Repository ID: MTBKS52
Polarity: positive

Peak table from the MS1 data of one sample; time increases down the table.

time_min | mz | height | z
16.61 | 326.877 | 1.5e1 | -
16.61 | 527.530 | 1.5e1 | -
16.62 | 582.589 | 5.9e1 | 1
16.62 | 662.650 | 5.5e1 | -
16.62 | 581.581 | 3.8e1 | -
16.62 | 553.543 | 3.5e1 | -
16.62 | 182.190 | 2.9e1 | -
16.62 | 535.499 | 2.8e1 | -
16.62 | 498.507 | 2.0e1 | -
16.62 | 547.488 | 1.9e1 | -
16.62 | 171.149 | 1.0e1 | -
16.62 | 652.667 | 4.0e1 | -
16.62 | 574.535 | 3.4e1 | -
16.62 | 670.608 | 3.3e1 | 1
16.62 | 561.516 | 2.9e1 | -
16.62 | 584.604 | 2.6e1 | -
16.62 | 427.308 | 2.6e1 | -
16.62 | 338.346 | 2.0e1 | -
16.62 | 112.087 | 1.8e1 | -
16.62 | 511.498 | 1.3e1 | -
16.63 | 609.606 | 4.7e1 | -
16.63 | 567.570 | 4.1e1 | -
16.63 | 628.571 | 3.3e1 | -
16.63 | 558.504 | 2.6e1 | -
16.63 | 217.104 | 2.3e1 | -
16.64 | 636.642 | 5.7e1 | -
16.64 | 593.579 | 4.0e1 | -
16.64 | 690.682 | 3.7e1 | -
16.64 | 617.582 | 3.1e1 | -
16.64 | 718.713 | 2.7e1 | -
16.64 | 585.511 | 1.8e1 | -
16.64 | 464.399 | 1.6e1 | -
16.64 | 492.446 | 1.2e1 | -
16.65 | 614.554 | 3.5e1 | -
16.65 | 597.605 | 2.5e1 | -
16.65 | 669.615 | 2.4e1 | -
16.65 | 770.752 | 2.0e1 | -
16.65 | 657.615 | 2.0e1 | -
16.65 | 170.095 | 1.2e1 | -
16.66 | 624.192 | 3.5e1 | -
16.66 | 553.557 | 2.9e1 | -
16.66 | 700.653 | 2.6e1 | -
16.66 | 532.482 | 2.6e1 | -
16.66 | 717.693 | 2.2e1 | -
16.66 | 570.583 | 2.2e1 | -
16.66 | 637.523 | 1.9e1 | -
16.66 | 720.725 | 1.8e1 | -
16.66 | 559.504 | 1.8e1 | -
16.66 | 478.428 | 1.2e1 | -
16.67 | 588.550 | 4.6e1 | -
16.67 | 658.617 | 3.2e1 | -
16.67 | 647.632 | 3.1e1 | -
16.67 | 663.664 | 3.1e1 | -
16.67 | 638.216 | 2.6e1 | -
16.67 | 677.680 | 2.6e1 | -
16.67 | 469.919 | 1.6e1 | -
16.68 | 633.599 | 3.5e1 | -
16.68 | 666.683 | 3.5e1 | -
16.68 | 649.639 | 3.1e1 | -
16.68 | 698.661 | 2.7e1 | -
16.68 | 512.516 | 2.2e1 | -
16.68 | 746.726 | 2.0e1 | -
16.68 | 541.547 | 1.7e1 | -
16.68 | 421.329 | 1.2e1 | -
16.68 | 632.597 | 5.1e1 | -
16.68 | 612.181 | 4.9e1 | -
16.68 | 598.615 | 2.7e1 | -
16.68 | 556.567 | 2.4e1 | -
16.69 | 672.628 | 3.3e1 | -
16.69 | 589.543 | 3.2e1 | -
16.69 | 675.657 | 2.6e1 | -
16.69 | 518.475 | 2.1e1 | -
16.69 | 401.944 | 1.9e1 | -
16.69 | 500.525 | 1.5e1 | -
16.70 | 279.158 | 4.8e1 | -
16.70 | 540.540 | 4.3e1 | -
16.70 | 399.304 | 3.0e1 | -
16.70 | 667.571 | 2.1e1 | -
16.70 | 186.147 | 1.8e1 | -
16.70 | 429.245 | 1.7e1 | -
16.70 | 731.720 | 1.4e1 | -
16.70 | 617.139 | 1.3e1 | -
16.70 | 711.671 | 1.2e1 | -
16.71 | 634.627 | 5.5e1 | -
16.71 | 619.591 | 4.7e1 | -
16.71 | 704.701 | 3.0e1 | -
16.71 | 663.653 | 2.9e1 | -
16.71 | 558.491 | 2.6e1 | -
16.71 | 599.515 | 2.1e1 | -
16.71 | 512.513 | 2.1e1 | -
16.71 | 520.269 | 1.9e1 | -
16.72 | 215.127 | 3.5e1 | -
16.72 | 658.630 | 3.5e1 | -
16.72 | 371.316 | 3.4e1 | -
16.72 | 182.192 | 3.0e1 | -
16.72 | 569.579 | 2.9e1 | -
16.72 | 551.536 | 2.8e1 | -
16.72 | 573.506 | 2.2e1 | -
16.72 | 197.973 | 1.5e1 | -
16.72 | 504.448 | 1.4e1 | -
16.72 | 170.098 | 1.3e1 | -
16.73 | 652.662 | 4.8e1 | 1
16.73 | 536.517 | 4.4e1 | -
16.73 | 524.518 | 3.8e1 | -
16.73 | 704.685 | 3.8e1 | -
16.73 | 624.204 | 3.5e1 | -
16.73 | 670.625 | 3.2e1 | -
16.73 | 675.645 | 2.9e1 | -
16.73 | 625.196 | 2.3e1 | -
16.73 | 674.650 | 4.4e1 | -
16.73 | 273.169 | 4.1e1 | -
16.73 | 688.671 | 3.7e1 | -
16.73 | 601.534 | 2.5e1 | -
16.73 | 338.343 | 1.9e1 | -
16.73 | 498.903 | 1.5e1 | -
16.73 | 738.727 | 1.4e1 | -
16.74 | 644.605 | 4.9e1 | -
16.74 | 630.586 | 4.5e1 | -
16.74 | 621.611 | 4.4e1 | -
16.74 | 645.600 | 3.4e1 | -
16.74 | 553.543 | 3.3e1 | -
16.74 | 714.685 | 2.3e1 | -
16.74 | 657.604 | 2.0e1 | -
16.74 | 722.760 | 1.7e1 | -
16.74 | 571.505 | 1.7e1 | -
16.75 | 624.626 | 5.2e1 | -
16.75 | 595.595 | 3.8e1 | -
16.75 | 526.536 | 3.6e1 | -
16.75 | 702.683 | 2.8e1 | -
16.75 | 584.612 | 2.2e1 | -
16.75 | 585.503 | 2.1e1 | -
16.75 | 521.475 | 1.9e1 | -
16.75 | 655.570 | 1.8e1 | -
16.75 | 486.496 | 1.7e1 | -
16.75 | 570.466 | 1.3e1 | -
16.75 | 571.607 | 1.2e1 | -
16.76 | 581.580 | 3.8e1 | -
16.76 | 520.486 | 2.2e1 | -
16.76 | 525.517 | 2.2e1 | -
16.77 | 638.643 | 5.5e1 | -
16.77 | 658.614 | 4.1e1 | -
16.77 | 668.619 | 3.7e1 | -
16.77 | 534.501 | 3.3e1 | -
16.77 | 628.576 | 3.0e1 | -
16.77 | 496.488 | 2.9e1 | -
16.77 | 625.655 | 2.0e1 | -
16.77 | 500.512 | 1.3e1 | -
16.78 | 646.629 | 5.0e1 | -
16.78 | 631.588 | 4.3e1 | -
16.78 | 560.511 | 3.9e1 | -
16.78 | 939.592 | 3.2e1 | -
16.78 | 583.585 | 2.7e1 | -
16.78 | 575.519 | 2.6e1 | -
16.78 | 544.500 | 2.0e1 | -
16.79 | 229.142 | 3.6e1 | -
16.79 | 635.630 | 3.3e1 | -
16.79 | 560.519 | 3.0e1 | -
16.79 | 102.128 | 2.9e1 | -
16.79 | 714.694 | 2.4e1 | -
16.79 | 698.659 | 2.1e1 | -
16.79 | 443.326 | 3.2e1 | -
16.79 | 146.983 | 2.7e1 | -
16.80 | 633.609 | 3.8e1 | -
16.80 | 666.687 | 3.4e1 | -
16.80 | 441.308 | 3.2e1 | -
16.80 | 496.479 | 2.1e1 | -
16.80 | 392.290 | 2.0e1 | -
16.80 | 492.453 | 1.7e1 | -
16.80 | 497.496 | 1.2e1 | -
16.81 | 524.512 | 3.6e1 | -
16.81 | 547.499 | 2.5e1 | -
16.81 | 677.672 | 2.4e1 | -
16.81 | 542.557 | 2.2e1 | -
16.81 | 703.704 | 1.7e1 | -
16.82 | 664.659 | 5.6e1 | -
16.82 | 561.507 | 3.9e1 | -
16.82 | 430.916 | 3.1e1 | -
16.82 | 556.483 | 1.4e1 | -
16.82 | 513.521 | 1.4e1 | -
16.83 | 579.557 | 5.2e1 | -
16.83 | 614.545 | 4.1e1 | -
16.83 | 597.622 | 3.0e1 | -
16.83 | 469.924 | 2.7e1 | -
16.83 | 626.666 | 2.1e1 | -
16.83 | 535.497 | 2.0e1 | -
16.83 | 556.582 | 1.9e1 | -
16.83 | 575.388 | 1.9e1 | -
16.83 | 259.151 | 1.7e1 | -
16.84 | 658.628 | 4.8e1 | -
16.84 | 593.578 | 4.5e1 | -
16.84 | 591.552 | 4.0e1 | -
16.84 | 567.556 | 3.9e1 | -
16.84 | 621.436 | 3.6e1 | -
16.84 | 551.525 | 3.3e1 | -
16.84 | 599.530 | 2.9e1 | -
16.84 | 684.629 | 2.6e1 | -
16.84 | 217.108 | 2.1e1 | -
16.84 | 186.151 | 1.7e1 | -
16.84 | 765.469 | 1.5e1 | -
16.84 | 632.603 | 5.9e1 | -
16.84 | 574.539 | 4.1e1 | -
16.84 | 679.681 | 3.1e1 | -
16.84 | 640.683 | 2.2e1 | -
16.84 | 111.017 | 1.1e1 | -
16.85 | 635.621 | 5.2e1 | -
16.85 | 619.581 | 4.5e1 | -
16.85 | 615.562 | 3.6e1 | -
16.85 | 716.689 | 3.3e1 | -
16.85 | 561.516 | 2.7e1 | -
16.85 | 436.343 | 1.8e1 | -
16.85 | 727.685 | 1.2e1 | -
16.85 | 726.660 | 1.1e1 | -
16.86 | 610.626 | 5.7e1 | -
16.86 | 604.581 | 5.4e1 | -
16.86 | 616.573 | 5.2e1 | -
16.86 | 647.609 | 3.9e1 | -
16.86 | 546.499 | 3.3e1 | -
16.86 | 704.697 | 3.3e1 | -
16.86 | 710.671 | 3.3e1 | -
16.86 | 510.499 | 2.9e1 | -
16.86 | 519.460 | 1.5e1 | -
16.86 | 170.098 | 1.3e1 | -
16.87 | 678.678 | 5.8e1 | -
16.87 | 650.659 | 5.8e1 | -
16.87 | 393.297 | 5.4e1 | -
16.87 | 676.666 | 4.5e1 | -
16.87 | 675.653 | 3.0e1 | -
16.88 | 536.511 | 4.6e1 | -
16.88 | 600.541 | 3.9e1 | -
16.88 | 642.588 | 3.9e1 | -
16.88 | 443.335 | 3.6e1 | -
16.88 | 427.296 | 3.4e1 | -
16.88 | 512.508 | 3.1e1 | -
16.88 | 304.976 | 2.8e1 | -
16.88 | 487.367 | 2.7e1 | -
16.88 | 419.311 | 2.3e1 | -
16.88 | 523.494 | 2.1e1 | -
16.88 | 803.560 | 1.3e1 | -
16.89 | 575.530 | 3.0e1 | -
16.89 | 406.329 | 1.7e1 | -
16.90 | 602.560 | 4.6e1 | -
16.90 | 554.550 | 4.6e1 | -
16.90 | 567.566 | 3.6e1 | -
16.90 | 563.530 | 3.4e1 | -
16.90 | 521.489 | 2.7e1 | -
16.90 | 638.642 | 5.7e1 | -
16.90 | 658.612 | 4.3e1 | -
16.90 | 577.549 | 3.5e1 | -
16.90 | 565.554 | 3.2e1 | -
16.90 | 326.879 | 1.7e1 | -
16.90 | 697.607 | 1.6e1 | -
16.90 | 583.492 | 1.5e1 | -
16.91 | 652.672 | 4.7e1 | -
16.91 | 548.520 | 3.8e1 | -
16.91 | 704.711 | 3.1e1 | -
16.91 | 430.910 | 2.9e1 | -
16.91 | 627.555 | 2.2e1 | -
16.91 | 498.510 | 1.9e1 | -
16.91 | 669.610 | 1.7e1 | -
16.91 | 537.898 | 1.5e1 | -
16.91 | 157.085 | 1.3e1 | -
16.92 | 144.987 | 5.4e1 | -
16.92 | 609.601 | 4.7e1 | -
16.92 | 595.591 | 4.6e1 | -
16.92 | 129.989 | 4.6e1 | -
16.92 | 603.559 | 4.2e1 | -
16.92 | 215.126 | 3.7e1 | -
16.92 | 538.160 | 3.6e1 | 1
16.92 | 637.642 | 3.2e1 | -
16.92 | 696.657 | 3.0e1 | -
16.92 | 742.711 | 1.9e1 | -
16.93 | 593.566 | 5.3e1 | -
16.93 | 144.984 | 3.9e1 | -
16.93 | 663.645 | 3.8e1 | -
16.93 | 362.928 | 3.2e1 | -
16.93 | 542.131 | 2.9e1 | -
16.93 | 760.748 | 2.4e1 | -
16.93 | 494.466 | 2.2e1 | -
16.93 | 518.466 | 2.0e1 | -
16.93 | 732.741 | 1.8e1 | -
16.93 | 186.151 | 1.4e1 | -
16.94 | 538.532 | 5.8e1 | -
16.94 | 576.543 | 5.3e1 | -
16.94 | 588.548 | 4.7e1 | -
16.94 | 526.532 | 4.2e1 | -
16.94 | 702.687 | 3.5e1 | -
16.94 | 427.291 | 3.3e1 | -
16.94 | 626.654 | 2.4e1 | -
16.94 | 236.980 | 1.6e1 | -
16.94 | 304.299 | 1.1e1 | -
16.95 | 129.991 | 3.9e1 | -
16.95 | 391.284 | 3.8e1 | -
16.95 | 628.565 | 3.6e1 | -
16.95 | 643.588 | 3.3e1 | -
16.95 | 584.610 | 2.9e1 | -
16.95 | 686.652 | 2.9e1 | -
16.95 | 182.187 | 2.6e1 | -
16.95 | 533.467 | 2.2e1 | -
16.95 | 554.561 | 5.7e1 | -
16.95 | 441.303 | 4.4e1 | -
16.95 | 623.626 | 3.9e1 | -
16.95 | 615.546 | 3.6e1 | -
16.95 | 656.608 | 3.2e1 | -
16.95 | 724.690 | 2.2e1 | -
16.96 | 590.565 | 5.6e1 | -
16.96 | 692.698 | 5.3e1 | -
16.96 | 645.600 | 4.5e1 | -
16.96 | 644.614 | 4.2e1 | -
16.96 | 680.701 | 3.3e1 | 1
16.96 | 401.937 | 2.5e1 | -
16.96 | 487.358 | 2.1e1 | -
16.96 | 671.633 | 2.0e1 | -
16.96 | 197.976 | 1.7e1 | -
16.97 | 596.603 | 5.5e1 | -
16.97 | 700.665 | 3.6e1 | -
16.97 | 229.139 | 3.2e1 | -
16.97 | 738.696 | 2.0e1 | -
16.98 | 628.577 | 4.4e1 | -
16.98 | 716.690 | 3.9e1 | -
16.98 | 399.306 | 3.3e1 | -
16.98 | 612.546 | 2.4e1 | -
16.98 | 136.020 | 1.5e1 | -
16.99 | 676.658 | 5.3e1 | -
16.99 | 536.520 | 5.3e1 | -
16.99 | 565.547 | 4.2e1 | -
16.99 | 688.662 | 3.8e1 | -
16.99 | 524.515 | 3.7e1 | -
16.99 | 563.518 | 3.1e1 | -
16.99 | 625.631 | 3.0e1 | -
16.99 | 626.548 | 2.9e1 | -
16.99 | 670.616 | 2.7e1 | -
16.99 | 586.535 | 2.7e1 | -
16.99 | 640.580 | 2.5e1 | -
16.99 | 1064.550 | 1.9e1 | -
16.99 | 685.637 | 1.8e1 | -
17.00 | 704.687 | 4.5e1 | -
17.00 | 536.508 | 4.2e1 | -
17.00 | 617.573 | 4.1e1 | -
17.00 | 913.449 | 3.4e1 | -
17.00 | 892.477 | 3.4e1 | -
17.00 | 510.491 | 3.0e1 | -
17.00 | 496.487 | 2.3e1 | -
17.00 | 559.495 | 2.2e1 | -
17.00 | 531.467 | 1.3e1 | -
17.00 | 464.403 | 1.1e1 | -
17.01 | 680.680 | 3.6e1 | -
17.01 | 182.191 | 3.1e1 | -
17.01 | 657.601 | 2.7e1 | -
17.01 | 506.468 | 1.6e1 | -
17.01 | 851.441 | 5.2e1 | -
17.01 | 595.593 | 3.9e1 | -
17.01 | 577.549 | 3.5e1 | -
17.01 | 949.510 | 3.2e1 | -
17.01 | 573.506 | 2.9e1 | -
17.01 | 684.641 | 2.8e1 | -
17.01 | 659.617 | 2.2e1 | -
17.01 | 103.957 | 2.1e1 | -
17.01 | 705.708 | 1.9e1 | -
17.02 | 674.648 | 5.0e1 | -
17.02 | 1022.651 | 2.5e1 | -
17.02 | 689.672 | 2.0e1 | -
17.02 | 691.695 | 1.9e1 | -
17.03 | 144.982 | 5.8e1 | -
17.03 | 969.607 | 4.3e1 | -
17.03 | 531.389 | 3.6e1 | -
17.03 | 528.553 | 1.6e1 | -
17.04 | 982.636 | 5.3e1 | -
17.04 | 1024.661 | 4.1e1 | -
17.04 | 977.532 | 3.3e1 | -
17.04 | 587.527 | 2.8e1 | -
17.04 | 779.507 | 2.5e1 | -
17.04 | 569.439 | 2.2e1 | -
17.04 | 558.505 | 1.7e1 | -
17.05 | 916.451 | 4.8e1 | -
17.05 | 909.478 | 3.2e1 | -
17.05 | 1044.560 | 2.3e1 | -
17.05 | 1232.504 | 1.9e1 | -
17.06 | 1127.483 | 5.3e1 | -
17.06 | 671.621 | 2.3e1 | -
17.06 | 976.540 | 5.1e1 | -
17.06 | 969.628 | 3.3e1 | -
17.06 | 599.515 | 2.5e1 | -
17.06 | 1231.532 | 2.2e1 | -
17.06 | 1016.611 | 1.7e1 | -
17.07 | 1095.542 | 5.2e1 | 1
17.07 | 1024.646 | 4.3e1 | -
17.07 | 591.550 | 4.2e1 | -
17.07 | 1163.527 | 4.1e1 | -
17.07 | 970.607 | 3.1e1 | -
17.07 | 1008.580 | 3.1e1 | -
17.07 | 641.570 | 3.1e1 | -
17.08 | 887.457 | 5.9e1 | -
17.08 | 967.520 | 5.3e1 | -
17.08 | 995.518 | 5.1e1 | -
17.08 | 554.559 | 4.5e1 | -
17.08 | 701.660 | 2.1e1 | -
17.08 | 1202.527 | 1.8e1 | -
17.08 | 856.457 | 1.7e1 | -
17.09 | 921.445 | 5.9e1 | -
17.09 | 967.533 | 5.6e1 | -
